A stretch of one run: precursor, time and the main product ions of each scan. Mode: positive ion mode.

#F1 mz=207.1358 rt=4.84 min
++++, over 60%:
207.1377
++, 5 to 25%:
116.9489, 125.9887, 162.0108, 165.0641, 166.1200, 171.1018, 178.1692, 181.0054, 201.0591

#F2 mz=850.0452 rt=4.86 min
++++, over 60%:
808.0023
++, 5 to 25%:
227.9260, 243.9378, 248.9106, 451.9514, 523.9695, 583.9614, 655.9676, 809.0137, 850.0422

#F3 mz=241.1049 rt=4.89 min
++++, over 60%:
241.1068
++, 5 to 25%:
94.0618, 123.1184, 141.9582, 159.9695, 165.0673, 196.0128, 198.0027, 203.0356, 203.9408

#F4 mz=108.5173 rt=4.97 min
++++, over 60%:
87.0031, 96.0096
+++, 25 to 60%:
77.9976, 83.0155, 89.0044
++, 5 to 25%:
86.0013, 89.9398, 95.0299, 97.0107, 104.0173

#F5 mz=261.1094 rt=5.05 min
++++, over 60%:
77.0051, 97.0634, 109.0626, 145.0314, 160.9740, 191.0199, 208.0139, 213.0965, 218.8145, 219.0941

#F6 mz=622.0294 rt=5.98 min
++++, over 60%:
622.0293
++, 5 to 25%:
212.9168, 267.9435, 540.0087
+, up to 5%:
170.9667, 245.9382, 331.9633, 351.9623, 477.9901, 558.0414

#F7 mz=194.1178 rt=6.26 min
++++, over 60%:
194.1192
+++, 25 to 60%:
151.0646, 166.0854
++, 5 to 25%:
133.0600, 134.0605, 135.0467, 149.9518, 172.9456, 177.0302, 179.1038

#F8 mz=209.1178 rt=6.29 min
++++, over 60%:
209.1192
++, 5 to 25%:
84.9551, 93.0380, 107.0499, 109.0551, 139.0357, 150.0193, 153.0511, 154.0619, 180.9205

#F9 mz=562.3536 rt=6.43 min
++++, over 60%:
184.0735, 544.3392
+++, 25 to 60%:
542.3304
++, 5 to 25%:
104.1075, 125.0009, 526.3248, 543.3249, 545.3448
+, up to 5%:
546.3312, 562.3531

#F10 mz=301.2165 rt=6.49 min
++++, over 60%:
301.2188
+++, 25 to 60%:
185.0938
++, 5 to 25%:
79.0530, 116.0594, 117.0676, 119.0858, 131.0878, 163.9440, 184.0713, 213.1250

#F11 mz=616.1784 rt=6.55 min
++++, over 60%:
616.1767
+++, 25 to 60%:
498.1529, 557.1628
++, 5 to 25%:
245.9397, 256.9065, 484.1346, 497.1503, 499.1460, 555.1764, 558.1508

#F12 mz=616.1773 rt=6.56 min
++++, over 60%:
616.1791
+++, 25 to 60%:
498.1509, 557.1590
++, 5 to 25%:
192.9373, 483.1269, 484.1266, 499.1511, 541.1368, 558.1720, 614.1832

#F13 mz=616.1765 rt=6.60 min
++++, over 60%:
616.1782
+++, 25 to 60%:
498.1479, 557.1650
++, 5 to 25%:
351.9614, 484.1265, 497.1412, 499.1517, 556.1677, 558.1680
+, up to 5%:
555.1611

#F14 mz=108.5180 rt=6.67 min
++++, over 60%:
87.0031
+++, 25 to 60%:
96.0095
++, 5 to 25%:
86.0046, 97.0072, 98.0130, 105.0391, 106.0120

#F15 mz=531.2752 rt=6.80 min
++++, over 60%:
119.0854
++, 5 to 25%:
118.0851, 120.0863, 225.1842, 230.9091, 397.1977, 415.2129, 416.2139, 417.2392, 507.5107

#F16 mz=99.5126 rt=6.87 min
++++, over 60%:
97.0098
+++, 25 to 60%:
96.0084
++, 5 to 25%:
78.9976, 87.0060, 88.0061, 88.0252, 89.0039, 91.0053, 98.0106

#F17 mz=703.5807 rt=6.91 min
++++, over 60%:
184.0743
++, 5 to 25%:
101.0725, 102.0558, 110.0724, 125.0010, 159.0856, 185.0754, 579.9769, 669.8759, 703.5834

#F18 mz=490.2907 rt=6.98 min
++++, over 60%:
431.2246
+++, 25 to 60%:
104.1070, 184.0727, 432.2230, 487.2805, 487.7782
++, 5 to 25%:
86.0957, 146.9800, 342.3616, 488.2907

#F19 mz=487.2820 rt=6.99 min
++++, over 60%:
431.2217
+++, 25 to 60%:
104.1069, 145.8914, 146.9808, 184.0731, 199.1345, 261.9934, 274.2767, 432.2192, 487.2876

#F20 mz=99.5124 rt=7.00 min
++++, over 60%:
97.0099
+++, 25 to 60%:
87.0035, 96.0108, 98.0088
++, 5 to 25%:
76.0158, 83.9943, 87.0496, 88.0033, 89.0021, 90.9482

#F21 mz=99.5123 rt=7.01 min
++++, over 60%:
97.0094
+++, 25 to 60%:
78.9994, 88.0044
++, 5 to 25%:
79.9967, 83.9979, 85.0223, 87.0022, 89.0018, 96.0087, 98.0085

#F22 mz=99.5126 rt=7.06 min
++++, over 60%:
88.0041, 97.0088
++, 5 to 25%:
78.0006, 88.9974, 89.9502, 94.0278, 96.0066, 98.0089

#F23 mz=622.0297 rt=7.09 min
++++, over 60%:
622.0283
++, 5 to 25%:
212.9162, 245.9366, 331.9544, 393.9666, 477.9878, 540.0025
+, up to 5%:
191.9593, 226.9214, 475.9864

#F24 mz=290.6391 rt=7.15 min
++++, over 60%:
112.9908, 184.0738, 191.0059
+++, 25 to 60%:
132.0092, 143.0930, 178.0760, 233.1213, 240.1009, 249.9074, 254.0999

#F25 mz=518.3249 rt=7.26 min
++++, over 60%:
104.1071, 184.0740, 516.3060, 518.3279
+++, 25 to 60%:
86.0954, 457.2383, 458.2370
++, 5 to 25%:
123.0835, 492.2559, 498.4934

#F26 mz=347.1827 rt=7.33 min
++++, over 60%:
347.1844
++, 5 to 25%:
98.9868, 105.0332, 123.1220, 184.0810, 205.0350, 234.1576, 247.0178, 276.9899, 283.1369

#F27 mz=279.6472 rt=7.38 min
++++, over 60%:
184.0722, 240.1007
++, 5 to 25%:
86.0957, 104.1033, 112.9903, 118.9213, 124.9991, 137.0588, 180.9554, 181.0291

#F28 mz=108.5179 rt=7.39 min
++++, over 60%:
87.0051, 88.0019, 106.0184
+++, 25 to 60%:
92.9477, 97.0082, 99.0133
++, 5 to 25%:
96.0112

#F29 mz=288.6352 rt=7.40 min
++++, over 60%:
184.0741, 240.0988
+++, 25 to 60%:
181.0244, 249.1879, 255.9962
++, 5 to 25%:
81.0692, 104.1060, 124.9979, 157.0171, 256.0229

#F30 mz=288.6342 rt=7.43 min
++++, over 60%:
184.0758, 249.1857
+++, 25 to 60%:
240.0974
++, 5 to 25%:
125.0005, 160.9582, 184.9908, 205.8399, 217.1270, 233.1542, 282.1036

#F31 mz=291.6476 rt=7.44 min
++++, over 60%:
249.1845
+++, 25 to 60%:
233.1552
++, 5 to 25%:
86.0955, 124.9983, 161.0968, 181.0242, 203.1045, 234.1576, 240.0953, 250.1867

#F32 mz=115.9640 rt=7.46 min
++++, over 60%:
115.9641
++, 5 to 25%:
92.9465, 102.9475, 105.0405
+, up to 5%:
112.0214

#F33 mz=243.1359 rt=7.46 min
++++, over 60%:
243.1367
+++, 25 to 60%:
141.9594, 185.9863
++, 5 to 25%:
88.9319, 112.9551, 156.8901, 159.9691, 189.9847, 203.9928, 220.9189

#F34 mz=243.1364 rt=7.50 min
++++, over 60%:
243.1354
+++, 25 to 60%:
141.9582
++, 5 to 25%:
81.0692, 113.9632, 177.9392, 185.9794, 201.0095, 202.8998, 203.1262, 203.9883

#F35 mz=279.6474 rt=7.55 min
++++, over 60%:
184.0726
+++, 25 to 60%:
104.1081, 112.9922, 118.9221, 136.9331, 162.9474, 167.0412, 240.1004, 271.1419
++, 5 to 25%:
180.9551

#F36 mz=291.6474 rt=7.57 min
++++, over 60%:
86.0952, 104.1058, 112.9916, 136.9317, 184.0745
+++, 25 to 60%:
118.9197, 119.0873, 162.9434, 180.9601, 240.1015

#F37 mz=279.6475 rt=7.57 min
++++, over 60%:
184.0738
+++, 25 to 60%:
83.0869, 87.0979, 104.1080, 112.9933, 124.9995, 133.0671, 174.9000, 180.9548, 240.1018

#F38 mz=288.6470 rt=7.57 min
++++, over 60%:
184.0726
+++, 25 to 60%:
95.0856, 104.1049, 124.9987, 240.0975
++, 5 to 25%:
112.9926, 196.9291, 243.9277, 254.9170, 258.1104

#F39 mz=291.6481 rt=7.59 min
++++, over 60%:
86.0969, 184.0706
+++, 25 to 60%:
100.9925, 131.0047, 181.0350, 192.9610, 237.9181, 240.1020, 253.1022, 290.1389

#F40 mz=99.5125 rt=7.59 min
++++, over 60%:
88.0048, 97.0095
++, 5 to 25%:
78.9991, 88.9987, 94.0271, 96.0109, 98.0068

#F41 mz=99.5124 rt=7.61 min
++++, over 60%:
88.0046, 97.0084
+++, 25 to 60%:
98.0059
++, 5 to 25%:
87.0053, 89.0036

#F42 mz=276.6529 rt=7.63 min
++++, over 60%:
240.0966
+++, 25 to 60%:
136.9304, 184.0706, 255.9978
++, 5 to 25%:
83.0878, 98.9597, 105.0707, 175.0033, 237.1100, 274.2637

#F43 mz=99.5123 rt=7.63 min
++++, over 60%:
88.0035
+++, 25 to 60%:
87.0047, 96.0091, 97.0097, 98.0071
++, 5 to 25%:
77.9987, 78.9957, 88.0251, 89.0026

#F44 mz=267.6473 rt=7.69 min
++++, over 60%:
184.0720, 240.1013
+++, 25 to 60%:
86.0974, 112.9915, 136.9269, 185.0798
++, 5 to 25%:
148.0305, 156.8954, 166.0670, 198.9762

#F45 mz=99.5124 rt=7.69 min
++++, over 60%:
97.0099
+++, 25 to 60%:
88.0045
++, 5 to 25%:
78.0217, 78.9983, 89.0024, 98.0059
+, up to 5%:
87.0026

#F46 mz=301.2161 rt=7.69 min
++++, over 60%:
301.2177
++, 5 to 25%:
105.0689, 117.0676, 133.0996, 135.1155, 157.0970, 159.1149, 175.1106, 184.0746, 283.2109

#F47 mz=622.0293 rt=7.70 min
++++, over 60%:
622.0284
++, 5 to 25%:
540.0057, 558.0220
+, up to 5%:
97.1020, 270.9224, 289.9500, 351.9628, 352.0225, 416.4873, 619.2595

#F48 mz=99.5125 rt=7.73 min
++++, over 60%:
88.0045, 97.0100
++, 5 to 25%:
78.9982, 87.0047, 89.0012, 90.0000, 96.0081, 97.9939

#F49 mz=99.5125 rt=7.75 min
++++, over 60%:
97.0099
+++, 25 to 60%:
88.0045
++, 5 to 25%:
78.9990, 83.9972, 85.0222, 87.0069, 88.0255, 89.0020, 96.0098, 97.9512

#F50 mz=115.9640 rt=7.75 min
++++, over 60%:
115.9633
+++, 25 to 60%:
92.9497
++, 5 to 25%:
91.9493, 105.0210

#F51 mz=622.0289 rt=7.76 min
++++, over 60%:
622.0273
++, 5 to 25%:
102.0914, 104.1048, 184.0717, 269.9376, 311.9467, 331.9482, 477.9969, 540.0089, 619.2580

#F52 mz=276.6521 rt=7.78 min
++++, over 60%:
104.1081, 184.0732
+++, 25 to 60%:
112.9921, 136.9286, 143.0077, 228.9758, 237.9935, 240.1024, 256.0194, 272.9862

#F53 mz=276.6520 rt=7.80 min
++++, over 60%:
104.1073, 255.9998
+++, 25 to 60%:
158.0432, 184.0749, 210.9684
++, 5 to 25%:
85.1036, 213.9197, 240.1022, 257.9986, 274.0198

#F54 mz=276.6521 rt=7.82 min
++++, over 60%:
81.0706, 112.9929, 162.9483, 237.9908
+++, 25 to 60%:
95.0858, 104.1052, 149.1300, 184.0780, 240.0993, 274.0117

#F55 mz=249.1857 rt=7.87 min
++++, over 60%:
249.1878
+++, 25 to 60%:
193.1242
++, 5 to 25%:
125.0891, 133.0595, 135.1211, 160.0877, 168.9797, 175.0290, 225.0203, 234.2762

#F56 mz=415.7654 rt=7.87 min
++++, over 60%:
277.1546
+++, 25 to 60%:
104.1053, 184.0733, 286.1637, 335.1864
++, 5 to 25%:
130.0317, 196.9511, 240.0982, 335.1552, 407.2685

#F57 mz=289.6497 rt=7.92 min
++++, over 60%:
240.0995
++, 5 to 25%:
86.0948, 157.8585, 175.0342, 184.0704, 184.8905, 185.0119, 195.1995, 272.9962, 277.1579

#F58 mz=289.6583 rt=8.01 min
++++, over 60%:
184.0735, 240.0996
+++, 25 to 60%:
95.0866, 104.1062, 237.9939
++, 5 to 25%:
97.1002, 214.9390, 241.1067, 256.0024, 256.0240

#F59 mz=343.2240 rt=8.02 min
++++, over 60%:
343.2209
+++, 25 to 60%:
131.0823, 147.1021, 184.0753, 187.0233, 240.0975, 257.1913, 303.2347, 304.0131, 322.1559

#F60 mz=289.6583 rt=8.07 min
++++, over 60%:
240.1004
+++, 25 to 60%:
184.0741
++, 5 to 25%:
81.0686, 86.0951, 104.1079, 181.0267, 188.0319, 189.0057, 260.1028, 279.1373

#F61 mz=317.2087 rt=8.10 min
++++, over 60%:
317.2087
+, up to 5%:
189.8939, 204.0247, 221.2273, 240.0927, 279.2198, 295.1301, 298.2481, 303.2405, 304.1672

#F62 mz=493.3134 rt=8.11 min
++++, over 60%:
184.0739, 493.3131
+++, 25 to 60%:
104.1069
++, 5 to 25%:
124.9996, 478.3289
+, up to 5%:
86.0978, 121.1007, 337.2776, 475.1552

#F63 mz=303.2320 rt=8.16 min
++++, over 60%:
303.2334
+++, 25 to 60%:
201.1642
++, 5 to 25%:
91.0546, 131.0854, 145.1004, 173.1344, 175.1449, 183.1174, 267.2133, 285.2243

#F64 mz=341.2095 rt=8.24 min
++++, over 60%:
341.2111
++, 5 to 25%:
81.0648, 93.0689, 95.0859, 113.0926, 121.0987, 235.0912, 303.2301, 325.2172, 339.2346

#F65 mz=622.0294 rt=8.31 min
++++, over 60%:
622.0249
++, 5 to 25%:
228.9200, 245.9370, 246.9180, 267.9400, 289.9468, 331.9529, 373.9606, 475.9933, 540.0129

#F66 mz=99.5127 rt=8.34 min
++++, over 60%:
88.0048, 97.0103
++, 5 to 25%:
79.0004, 79.9957, 80.9719, 83.9923, 89.0016, 90.0078, 96.0093, 98.0069

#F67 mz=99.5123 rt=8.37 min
++++, over 60%:
88.0046, 97.0095
+++, 25 to 60%:
98.0066
++, 5 to 25%:
78.9993, 86.0201, 88.0243, 89.0017
+, up to 5%:
92.9853, 93.0038, 96.0090

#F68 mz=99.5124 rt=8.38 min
++++, over 60%:
97.0095
+++, 25 to 60%:
88.0039, 98.0079
++, 5 to 25%:
78.9987, 87.0033, 89.0027, 90.9494, 96.0084

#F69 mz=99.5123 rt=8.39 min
++++, over 60%:
97.0094
+++, 25 to 60%:
87.0045, 88.0044, 98.0078
++, 5 to 25%:
89.0036

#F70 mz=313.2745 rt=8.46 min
++++, over 60%:
313.2766
++, 5 to 25%:
95.0124, 95.0846, 152.0082, 174.9023, 202.8719, 253.1111, 255.2285, 277.2131, 297.2458

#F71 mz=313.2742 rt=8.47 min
++++, over 60%:
313.2744
++, 5 to 25%:
86.0955, 115.9613, 120.0779, 160.0208, 171.9961, 181.0275, 189.0130, 226.9362, 240.1043

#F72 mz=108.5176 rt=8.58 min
++++, over 60%:
87.0045
+++, 25 to 60%:
96.0101
++, 5 to 25%:
80.9403, 86.0056, 89.0094, 95.0116, 97.0060, 105.0142

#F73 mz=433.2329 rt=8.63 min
++++, over 60%:
433.2339
++, 5 to 25%:
95.0497, 153.0749, 184.0744, 313.2880, 337.2722, 415.2167
+, up to 5%:
110.1006, 195.0102, 423.7979

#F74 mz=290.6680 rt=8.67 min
++++, over 60%:
104.1063, 184.0733
+++, 25 to 60%:
85.1003, 109.1029, 118.9182, 151.1472, 162.9426, 196.9354, 231.9302, 252.9617

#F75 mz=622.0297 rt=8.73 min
++++, over 60%:
184.0729, 622.0278
++, 5 to 25%:
104.1069, 124.9976, 229.9194, 290.9265, 393.9571, 540.0049, 558.0372
+, up to 5%:
337.1333

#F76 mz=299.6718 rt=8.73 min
++++, over 60%:
184.0696
+++, 25 to 60%:
117.9624, 184.8653, 225.8751, 228.9035, 245.0782, 258.0064, 265.2712, 290.1497, 291.1732

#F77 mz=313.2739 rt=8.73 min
++++, over 60%:
291.1731, 313.2733
+++, 25 to 60%:
125.0014, 184.0757, 223.9998, 231.9265, 258.0177
++, 5 to 25%:
198.9748, 272.9729, 273.9998

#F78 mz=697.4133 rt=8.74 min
++++, over 60%:
697.4136
++, 5 to 25%:
184.0728
+, up to 5%:
104.1063, 124.9994, 271.1108, 359.1629, 597.3912, 693.4596, 694.4592, 695.2142

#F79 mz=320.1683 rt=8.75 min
++++, over 60%:
189.1630, 240.0906, 256.0213, 314.0225
+++, 25 to 60%:
81.0716, 85.1023, 191.1513, 206.9385, 297.0816, 308.1636

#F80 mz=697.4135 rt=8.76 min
++++, over 60%:
697.4140
++, 5 to 25%:
184.0739
+, up to 5%:
86.0962, 243.0855, 260.0930, 271.1510, 488.0392, 639.2814, 657.2541, 694.4786

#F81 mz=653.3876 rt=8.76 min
++++, over 60%:
653.3881
++, 5 to 25%:
184.0748
+, up to 5%:
167.0307, 315.2015, 412.9189, 433.6786, 501.6932, 515.2652, 650.4557, 651.4356

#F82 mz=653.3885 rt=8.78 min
++++, over 60%:
653.3871
+, up to 5%:
155.0329, 160.9614, 235.0439, 243.0857, 419.1901, 540.4254, 581.3165, 650.4452, 651.4436

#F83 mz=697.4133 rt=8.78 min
++++, over 60%:
184.0728, 697.4149
++, 5 to 25%:
86.0945, 654.6249
+, up to 5%:
301.0688, 354.2043, 379.1374, 487.7108, 626.0372, 655.2573

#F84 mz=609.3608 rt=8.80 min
++++, over 60%:
609.3617
++, 5 to 25%:
184.0728
+, up to 5%:
155.0296, 224.9409, 252.8125, 360.1706, 392.0697, 563.3681, 606.4217, 607.4122

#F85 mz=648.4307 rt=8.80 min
++++, over 60%:
184.0707, 648.4294
+++, 25 to 60%:
646.4058
++, 5 to 25%:
115.0790, 120.0884, 147.0830, 149.0945, 233.1889, 277.2198, 646.3055

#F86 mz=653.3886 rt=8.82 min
++++, over 60%:
653.3889
++, 5 to 25%:
104.1054, 183.0615, 184.0738, 256.8297, 520.5720, 567.2838, 616.1800
+, up to 5%:
186.9883, 500.3052

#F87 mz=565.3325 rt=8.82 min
++++, over 60%:
565.3347
+, up to 5%:
184.0741, 184.9316, 295.1535, 316.8654, 333.9324, 391.2690, 413.4313, 499.4354, 524.2759

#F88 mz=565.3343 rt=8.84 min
++++, over 60%:
565.3362
+, up to 5%:
184.0702, 208.9594, 310.3039, 315.1390, 332.0249, 352.9885, 499.2274, 519.3108, 562.3828

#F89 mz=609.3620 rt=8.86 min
++++, over 60%:
609.3600
++, 5 to 25%:
157.0567, 184.0724, 193.0051, 264.2321, 427.3142, 501.0139, 606.4105, 607.2784, 607.4237

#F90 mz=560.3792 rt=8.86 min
++++, over 60%:
133.0858, 147.0856, 149.1315, 163.1143, 184.0688, 234.1898, 477.5198, 494.0590, 523.6172, 557.4067

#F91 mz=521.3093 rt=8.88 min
++++, over 60%:
184.0725, 521.3138
+++, 25 to 60%:
104.1066
++, 5 to 25%:
86.0944, 124.9989, 341.2999, 506.3606

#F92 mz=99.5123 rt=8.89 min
++++, over 60%:
97.0090
+++, 25 to 60%:
88.0042
++, 5 to 25%:
79.0002, 79.9974, 87.0043, 89.0010, 96.0055, 98.0078

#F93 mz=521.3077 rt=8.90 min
++++, over 60%:
184.0738, 521.3083
+++, 25 to 60%:
104.1071
++, 5 to 25%:
86.0952, 124.9998, 506.3589

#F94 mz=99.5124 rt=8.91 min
++++, over 60%:
88.0041, 97.0098
+++, 25 to 60%:
89.0018
++, 5 to 25%:
78.9992, 87.0052, 98.0089

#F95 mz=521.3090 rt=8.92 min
++++, over 60%:
184.0732
+++, 25 to 60%:
104.1064, 521.3080
++, 5 to 25%:
125.0005, 506.3611

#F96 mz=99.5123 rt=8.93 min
++++, over 60%:
88.0039, 97.0090, 98.0067
++, 5 to 25%:
78.9988, 79.9982, 83.9981, 84.9464, 87.0041, 89.0006, 95.9974

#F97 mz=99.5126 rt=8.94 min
++++, over 60%:
88.0041, 97.0096
+++, 25 to 60%:
98.0074
++, 5 to 25%:
78.9997, 79.9964, 87.0043, 89.0004, 90.9497, 93.0032

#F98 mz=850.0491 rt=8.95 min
++++, over 60%:
807.9994
+++, 25 to 60%:
184.0738
++, 5 to 25%:
159.0936, 245.9290, 290.1767, 360.3944, 676.0059, 809.0013, 846.5745, 850.0530

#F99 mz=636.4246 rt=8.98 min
++++, over 60%:
184.0738, 636.4285
++, 5 to 25%:
185.0789
+, up to 5%:
104.1054, 125.0007

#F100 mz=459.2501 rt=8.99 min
++++, over 60%:
459.2514
++, 5 to 25%:
123.0417, 125.0950, 149.1029, 215.1846, 222.9956, 283.9600, 289.2591, 339.2900, 389.7577

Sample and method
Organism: Homo sapiens
Mass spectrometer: maXis 4G
Preparation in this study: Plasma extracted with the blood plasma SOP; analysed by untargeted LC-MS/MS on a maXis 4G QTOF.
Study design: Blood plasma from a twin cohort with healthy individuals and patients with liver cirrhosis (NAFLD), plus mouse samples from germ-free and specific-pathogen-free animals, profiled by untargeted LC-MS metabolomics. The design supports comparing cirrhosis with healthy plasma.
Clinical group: healthy
Material: blood plasma
Title: Nobel twin study blood plasma
